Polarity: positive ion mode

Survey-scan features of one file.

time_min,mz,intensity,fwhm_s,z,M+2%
7.13,503.244,9.5e3,3,-,-
7.13,508.572,8.7e3,2,-,-
7.13,746.569,4.8e3,4,-,-
7.13,490.329,1.3e4,3,1,-
7.13,724.528,3.8e3,4,-,-
7.14,475.282,5.1e3,7,-,-
7.14,474.790,3.7e3,3,-,-
7.14,487.236,2.2e4,3,-,-
7.14,367.195,1.3e4,3,1,-
7.14,441.238,1.3e4,3,1,12
7.14,425.477,9.0e3,2,-,-
7.14,219.210,5.6e3,3,-,-
7.14,504.232,5.5e3,2,-,-
7.14,293.225,4.7e3,3,-,-
7.14,471.261,4.2e3,1,-,-
7.14,422.259,3.9e3,3,-,-
7.14,213.130,3.6e3,3,2,-
7.15,294.672,2.3e4,3,2,-
7.15,413.220,1.7e4,3,1,8
7.15,184.112,1.6e4,3,2,-
7.15,329.268,1.3e4,3,1,-
7.15,385.267,8.6e3,2,-,-
7.15,550.628,6.8e3,2,-,-
7.15,351.252,5.5e3,3,-,-
7.15,495.808,3.7e3,3,-,-
7.15,311.252,2.5e4,3,-,-
7.15,237.222,1.4e4,2,-,-
7.15,634.339,5.8e3,3,-,-
7.15,344.261,4.6e3,5,-,-
7.15,312.246,4.6e3,2,-,-
7.15,357.137,3.3e3,35,-,-
7.16,193.117,3.3e3,3,-,-
7.16,261.130,4.8e3,5,-,-
7.16,472.361,4.0e3,17,-,-
7.18,379.283,8.3e3,3,1,-
7.19,706.522,5.0e3,3,1,-
7.19,371.265,6.2e3,53,-,-
7.20,229.139,5.2e3,13,-,-
7.20,357.145,5.2e3,3,-,-
7.20,471.137,3.5e3,2,-,-
